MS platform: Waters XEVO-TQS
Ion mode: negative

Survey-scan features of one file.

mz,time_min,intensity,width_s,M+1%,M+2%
120.610,7.29,1.5e6,21,-,-
346.214,7.29,1.5e6,16,-,-
308.957,7.29,1.5e6,21,-,-
200.701,7.29,1.4e6,24,-,-
201.214,7.29,1.3e6,32,-,-
345.702,7.29,1.3e6,13,-,-
238.665,7.29,1.2e6,37,-,-
158.768,7.29,1.1e6,29,-,-
241.290,7.29,1.1e6,40,-,-
208.832,7.33,1.5e6,16,-,-
184.952,7.33,1.5e6,37,-,-
134.695,7.33,1.5e6,69,-,-
97.305,7.33,1.3e6,18,-,-
174.773,7.33,9.4e5,21,-,-
154.606,7.38,1.6e6,82,-,-
449.789,7.38,1.6e6,58,-,-
196.604,7.38,1.5e6,42,-,-
165.426,7.42,1.6e6,21,-,-
136.680,7.42,1.5e6,18,-,-
136.936,7.42,1.4e6,16,-,-
478.403,7.42,1.3e6,21,-,-
136.616,7.42,1.1e6,24,-,-
196.540,7.42,1.0e6,24,-,-
266.641,7.47,1.4e6,13,-,-
266.961,7.47,8.4e5,21,-,-
239.049,7.51,1.5e6,34,-,-
477.955,7.51,9.6e5,18,-,-
154.542,7.55,1.3e6,11,-,-
264.849,7.60,1.5e6,45,-,-
255.886,7.60,1.3e6,26,-,-
269.138,7.64,1.2e6,18,-,-
116.448,7.64,1.2e6,21,-,-
175.029,7.64,1.2e6,29,-,-
256.014,7.69,1.6e6,40,-,-
241.162,7.69,1.5e6,82,-,-
201.022,7.69,1.2e6,13,-,-
293.145,7.73,1.6e6,74,-,-
234.824,7.73,1.5e6,40,-,-
121.378,7.73,1.3e6,18,-,-
238.985,7.73,1.3e6,21,-,-
255.630,7.73,1.0e6,21,-,-
449.661,7.73,8.5e5,37,-,-
238.601,7.77,1.4e6,37,-,-
201.086,7.77,1.1e6,37,-,-
225.285,7.82,1.5e6,40,-,-
240.842,7.82,1.2e6,32,-,-
174.709,7.82,1.2e6,21,-,-
154.478,7.82,1.0e6,26,-,-
156.911,7.82,7.6e5,21,-,-
114.464,7.86,1.6e6,42,-,-
128.037,7.86,1.6e6,26,-,-
238.857,7.86,1.5e6,76,-,-
157.039,7.86,1.4e6,18,-,-
293.081,7.86,1.2e6,21,-,-
120.610,7.91,1.7e6,24,-,-
137.192,7.91,1.5e6,47,-,-
426.873,7.91,1.1e6,26,-,-
118.753,7.95,1.4e6,34,-,-
94.424,7.95,1.1e6,32,-,-
238.921,7.95,9.9e5,29,-,-
127.973,7.99,1.7e6,84,-,-
264.657,7.99,1.6e6,129,-,-
135.015,7.99,1.6e6,21,-,-
211.009,7.99,1.5e6,18,-,-
210.945,7.99,1.4e6,69,-,-
134.759,7.99,1.4e6,61,-,-
265.169,7.99,1.4e6,45,-,-
272.659,7.99,1.3e6,63,-,-
179.895,7.99,1.2e6,37,-,-
293.273,8.04,9.8e5,26,-,-
478.019,8.08,1.7e6,26,-,-
272.531,8.08,1.5e6,29,-,-
265.361,8.08,1.5e6,16,-,-
197.244,8.08,1.4e6,24,-,-
250.829,8.08,1.2e6,47,-,-
210.625,8.08,9.0e5,21,-,-
137.128,8.13,1.6e6,29,-,-
286.999,8.13,1.4e6,21,-,-
286.679,8.13,1.3e6,61,-,-
195.772,8.13,1.3e6,32,-,-
134.823,8.17,1.5e6,29,-,-
478.339,8.17,1.1e6,18,-,-
240.778,8.21,1.6e6,37,-,-
154.478,8.21,8.9e5,21,-,-
216.514,8.26,1.6e6,53,-,-
272.723,8.26,1.4e6,16,-,-
225.349,8.26,1.4e6,26,-,-
272.979,8.26,1.3e6,26,-,-
151.341,8.26,1.2e6,26,-,-
123.811,8.26,1.0e6,21,-,-
88.854,8.26,9.9e5,24,-,-
175.221,8.30,1.6e6,34,-,-
288.856,8.30,1.6e6,21,-,-
273.043,8.34,1.6e6,21,-,-
250.893,8.34,1.4e6,34,-,-
211.073,8.34,1.3e6,18,-,-
240.714,8.34,1.3e6,42,-,-
96.921,8.34,1.2e6,32,-,-
266.961,8.34,1.1e6,18,-,-
210.753,8.34,1.1e6,24,-,-
250.701,8.39,1.6e6,16,-,-
120.738,8.39,1.6e6,103,-,-
272.467,8.39,1.4e6,13,-,-
97.177,8.39,1.3e6,26,-,-
110.942,8.43,1.1e6,21,-,-
292.697,8.48,1.5e6,18,-,-
190.586,8.48,1.5e6,29,-,-
272.787,8.48,1.5e6,61,-,-
115.232,8.48,1.4e6,34,-,-
78.674,8.48,9.7e5,16,-,-
191.290,8.52,1.5e6,34,-,-
174.645,8.52,1.4e6,66,-,-
174.709,8.52,1.4e6,76,-,-
286.487,8.56,1.0e6,16,-,-
191.226,8.61,1.7e6,42,-,-
196.092,8.61,1.6e6,18,-,-
450.430,8.61,1.5e6,40,-,-
288.664,8.61,1.4e6,26,-,-
288.407,8.61,1.4e6,16,-,-
293.273,8.61,1.3e6,21,-,-
286.935,8.61,1.3e6,26,-,-
175.157,8.61,1.2e6,21,-,-
120.866,8.61,1.1e6,21,-,-
287.127,8.65,1.6e6,32,-,-
174.965,8.65,1.5e6,18,-,-
190.650,8.65,1.4e6,53,-,-
282.710,8.65,1.4e6,45,-,-
121.314,8.65,1.2e6,40,-,-
96.985,8.65,9.9e5,29,-,-
172.340,8.65,9.3e5,13,-,-
154.414,8.70,1.7e6,26,-,-
265.425,8.70,1.5e6,26,-,-
272.915,8.70,1.4e6,61,-,-
225.221,8.70,1.1e6,21,-,-
190.714,8.74,1.5e6,42,-,-
134.887,8.74,1.4e6,13,-,-
174.773,8.74,1.2e6,26,-,-
252.749,8.74,1.1e6,16,-,-
118.561,8.74,1.1e6,58,-,-
240.970,8.74,1.0e6,29,-,-
190.458,8.78,1.6e6,16,-,-
137.192,8.78,1.5e6,18,-,-
264.593,8.78,1.4e6,24,-,-
216.578,8.78,1.3e6,95,-,-
233.288,8.78,1.2e6,29,-,-
450.686,8.78,9.3e5,18,-,-
168.819,8.78,8.4e5,21,-,-
449.661,8.78,8.1e5,24,-,-
191.354,8.78,7.9e5,18,-,-
255.630,8.78,7.1e5,24,-,-
241.098,8.83,1.5e6,29,-,-
127.717,8.83,1.2e6,21,-,-
175.093,8.87,1.6e6,66,-,-
135.143,8.87,1.6e6,32,-,-
292.697,8.87,1.6e6,26,-,-
256.526,8.87,1.4e6,45,-,-
127.909,8.87,1.3e6,40,-,-
134.759,8.87,1.2e6,40,-,-
110.878,8.87,1.1e6,21,-,-
78.546,8.87,9.2e5,21,-,-
292.953,8.92,1.6e6,74,-,-
78.802,8.92,1.5e6,29,-,-
127.781,8.92,1.5e6,45,-,-
234.696,8.92,1.2e6,21,-,-
140.585,8.96,1.5e6,37,-,-
264.529,8.96,1.4e6,34,-,-
121.186,8.96,1.1e6,53,-,-
250.829,8.96,1.1e6,16,-,-
120.802,8.96,1.1e6,26,-,-
173.364,8.96,1.0e6,18,-,-
128.101,8.96,1.0e6,16,-,-
283.606,8.96,8.2e5,24,-,-
208.448,9.00,1.3e6,58,-,-
78.738,9.00,1.3e6,37,-,-
216.514,9.00,1.1e6,18,-,-
174.517,9.00,8.5e5,34,-,-
272.531,9.05,1.6e6,21,-,-
79.058,9.05,1.3e6,34,-,-
256.206,9.05,1.2e6,18,-,-
96.025,9.05,1.0e6,29,-,-
293.465,9.05,9.8e5,37,-,-
97.113,9.05,9.8e5,21,-,-
252.813,9.09,1.2e6,29,-,-
164.465,9.09,9.3e5,26,-,-
256.462,9.09,8.4e5,21,-,-
156.783,9.09,7.2e5,16,-,-
137.064,9.14,1.7e6,50,-,-
137.128,9.14,1.6e6,71,-,-
137.256,9.14,1.6e6,40,-,-
286.551,9.14,1.3e6,95,-,-
116.384,9.14,1.1e6,32,-,-
227.270,9.14,1.0e6,13,-,-
156.975,9.14,8.2e5,21,-,-
140.649,9.18,1.5e6,76,-,-
136.680,9.18,1.4e6,40,-,-
255.886,9.18,1.4e6,21,-,-
293.017,9.18,1.4e6,50,-,-
96.793,9.18,1.3e6,29,-,-
272.851,9.18,1.2e6,24,-,-
272.979,9.18,1.1e6,32,-,-
213.057,9.18,1.0e6,34,-,-
286.615,9.22,1.6e6,32,-,-
292.889,9.22,1.6e6,50,-,-
210.881,9.22,1.5e6,50,-,-
252.941,9.22,1.4e6,53,-,-
252.877,9.22,1.4e6,18,-,-
185.016,9.22,1.2e6,71,-,-
251.149,9.22,1.2e6,18,-,-
286.423,9.22,9.9e5,32,-,-
241.034,9.22,7.7e5,13,-,-
288.792,9.27,1.3e6,16,-,-
157.039,9.27,1.2e6,18,-,-
194.299,9.27,1.0e6,16,-,-
250.573,9.27,1.0e6,63,-,-
286.487,9.31,1.4e6,21,-,-
250.765,9.31,1.2e6,29,-,-
135.847,9.31,1.1e6,61,-,-
269.010,9.31,1.0e6,42,-,-
96.921,9.31,1.0e6,13,-,-
114.464,9.35,1.6e6,21,-,-
499.079,9.35,1.3e6,24,-,-
210.817,9.35,1.0e6,29,-,-
174.773,9.35,9.2e5,13,-,-
197.244,9.40,1.2e6,42,-,-
196.476,9.40,1.0e6,53,-,-
77.137,9.40,9.9e5,18,-,-
292.697,9.44,1.5e6,74,-,-
264.593,9.44,1.5e6,34,-,-
366.827,9.44,9.3e5,18,-,-
111.070,9.44,8.8e5,24,-,-
241.226,9.49,1.4e6,105,-,-
248.908,9.49,8.4e5,21,-,-
631.964,9.49,7.5e5,21,-,-
155.246,9.53,1.4e6,45,-,-
135.719,9.53,1.3e6,16,-,-
195.708,9.53,1.1e6,11,-,-
632.476,9.57,1.5e6,24,-,-
268.882,9.57,1.3e6,34,-,-
135.015,9.57,8.5e5,18,-,-
92.888,9.62,9.0e5,21,-,-
576.276,9.62,8.7e5,18,-,-
256.526,9.66,1.3e6,26,-,-
268.818,9.66,1.2e6,37,-,-
199.037,9.66,1.2e6,21,-,-
227.078,9.75,1.6e6,21,-,-
151.725,9.75,1.4e6,18,-,-
498.759,9.75,1.1e6,50,-,-
397.682,9.79,7.1e5,29,-,-
118.753,9.84,1.7e6,87,-,-
268.946,9.84,1.6e6,47,-,-
268.754,9.84,1.2e6,32,-,-
227.142,9.84,1.0e6,21,-,-
92.631,9.84,9.5e5,21,-,-
156.783,9.88,1.2e6,18,-,-
266.577,9.88,1.1e6,29,-,-
253.133,9.88,8.3e5,32,-,-
226.886,9.93,1.6e6,29,-,-
293.273,9.93,1.4e6,66,-,-
264.529,9.93,1.4e6,42,-,-
248.972,9.93,1.2e6,45,-,-
227.014,9.93,1.1e6,26,-,-
61.451,9.93,9.4e5,11,-,-
119.265,9.97,1.4e6,103,-,-
499.079,9.97,1.3e6,24,-,-
479.683,9.97,1.2e6,18,-,-
248.780,9.97,1.1e6,21,-,-
498.823,9.97,1.0e6,16,-,-
137.192,10.01,1.6e6,47,-,-
208.960,10.06,9.8e5,26,-,-
135.975,10.10,1.7e6,50,-,-
451.774,10.10,1.6e6,18,-,-
152.237,10.10,1.5e6,50,-,-
208.896,10.10,1.5e6,18,-,-
135.911,10.10,1.3e6,50,-,-
152.173,10.10,1.3e6,21,-,-
135.783,10.10,1.1e6,26,-,-
266.833,10.15,1.5e6,50,-,-
576.276,10.15,1.5e6,37,-,-
292.889,10.15,1.4e6,76,-,-
137.000,10.19,1.7e6,40,-,-
181.111,10.19,1.3e6,34,-,-
325.153,10.19,1.3e6,50,-,-
256.526,10.19,1.1e6,24,-,-
267.282,10.19,1.1e6,63,-,-
241.098,10.19,9.9e5,37,-,-
156.975,10.19,9.6e5,21,-,-
137.064,10.23,1.6e6,29,-,-
576.340,10.23,1.5e6,29,-,-
269.266,10.23,1.2e6,53,-,-
366.763,10.23,1.1e6,24,-,-
253.197,10.23,1.0e6,32,-,-
136.040,10.28,1.5e6,74,-,-
184.952,10.28,9.3e5,16,-,-
151.597,10.32,1.2e6,26,-,-
249.164,10.32,1.1e6,24,-,-
353.320,10.32,1.1e6,21,-,-
281.301,10.32,8.1e5,21,-,-
184.824,10.36,1.6e6,47,-,-
240.778,10.36,1.6e6,18,-,-
498.311,10.36,1.4e6,24,-,-
252.941,10.36,1.1e6,11,-,-
367.275,10.36,1.0e6,32,-,-
185.208,10.36,8.1e5,18,-,-
240.906,10.41,1.5e6,29,-,-
276.820,10.41,1.3e6,32,-,-
576.468,10.41,1.2e6,34,-,-
197.052,10.41,1.2e6,34,-,-
151.725,10.45,1.6e6,69,-,-
451.966,10.45,1.5e6,24,-,-
114.464,10.45,1.4e6,34,-,-
452.094,10.45,1.1e6,32,-,-
240.970,10.45,1.0e6,37,-,-
240.650,10.45,9.0e5,24,-,-
92.695,10.50,1.5e6,34,-,-
274.900,10.50,1.4e6,40,-,-
366.827,10.50,1.3e6,37,-,-
135.655,10.50,1.2e6,13,-,-
452.158,10.50,1.1e6,34,-,-
498.247,10.54,1.6e6,18,-,-
422.136,10.54,1.5e6,32,-,-
339.045,10.54,1.5e6,24,-,-
88.854,10.54,1.1e6,26,-,-
135.079,10.54,1.1e6,47,-,-
170.868,10.54,1.1e6,24,-,-
421.944,10.54,9.5e5,29,-,-
241.034,10.54,9.3e5,16,-,-
146.859,10.58,1.6e6,29,-,-
116.833,10.58,1.4e6,63,-,-
134.951,10.58,1.3e6,26,-,-
576.084,10.58,1.3e6,32,-,-
184.888,10.58,1.2e6,34,-,-
264.657,10.63,1.7e6,18,-,-
451.902,10.67,1.6e6,74,-,-
76.689,10.67,1.4e6,16,-,-
269.394,10.67,1.1e6,24,-,-
293.273,10.72,1.7e6,42,-,-
477.635,10.72,1.6e6,50,-,-
292.953,10.72,1.6e6,26,-,-
266.577,10.72,1.4e6,34,-,-
452.030,10.72,1.4e6,26,-,-
146.731,10.72,1.1e6,21,-,-
499.207,10.76,1.3e6,18,-,-
168.883,10.76,9.4e5,24,-,-
399.219,10.76,8.3e5,24,-,-
325.281,10.76,8.0e5,18,-,-
173.108,10.80,1.6e6,50,-,-
310.941,10.80,1.5e6,32,-,-
118.561,10.80,1.3e6,18,-,-
281.045,10.80,1.1e6,13,-,-
500.807,10.80,8.7e5,26,-,-
156.911,10.85,1.5e6,18,-,-
151.533,10.85,1.2e6,21,-,-
253.133,10.85,1.2e6,42,-,-
248.652,10.85,1.2e6,29,-,-
338.853,10.85,1.1e6,32,-,-
366.891,10.89,1.5e6,26,-,-
452.158,10.89,1.5e6,45,-,-
292.633,10.89,1.2e6,29,-,-
115.232,10.89,1.1e6,11,-,-
451.838,10.94,1.6e6,40,-,-
227.142,10.94,1.5e6,100,-,-
422.008,10.94,1.4e6,34,-,-
173.172,10.94,1.3e6,24,-,-
310.877,10.94,1.2e6,21,-,-
249.036,10.94,1.1e6,37,-,-
118.753,10.98,1.7e6,58,-,-
425.208,10.98,1.6e6,16,-,-
92.567,10.98,1.4e6,32,-,-
136.104,10.98,1.4e6,47,-,-
116.640,10.98,1.4e6,66,-,-
632.476,10.98,1.3e6,24,-,-
575.956,10.98,8.8e5,21,-,-
284.438,11.02,1.6e6,126,-,-
325.345,11.02,1.5e6,21,-,-
252.813,11.02,1.2e6,26,-,-
339.109,11.02,1.2e6,21,-,-
256.718,11.02,1.1e6,26,-,-
241.354,11.02,9.4e5,16,-,-
264.593,11.07,1.6e6,24,-,-
172.596,11.07,1.3e6,24,-,-
293.081,11.07,9.4e5,13,-,-
180.471,11.11,1.4e6,24,-,-
241.290,11.11,1.2e6,40,-,-
576.340,11.11,1.1e6,32,-,-
284.502,11.11,1.1e6,42,-,-
156.975,11.16,1.4e6,53,-,-
172.724,11.16,1.1e6,16,-,-
254.542,11.16,1.1e6,18,-,-
169.075,11.16,1.0e6,18,-,-
157.103,11.16,9.5e5,16,-,-
274.708,11.16,8.9e5,16,-,-
275.028,11.20,1.2e6,53,-,-
266.577,11.20,1.2e6,24,-,-
114.528,11.24,1.4e6,21,-,-
201.022,11.24,1.2e6,16,-,-
266.705,11.29,1.6e6,84,-,-
421.880,11.29,1.3e6,42,-,-
339.237,11.29,1.3e6,34,-,-
92.631,11.29,1.1e6,16,-,-
604.568,11.29,9.1e5,26,-,-
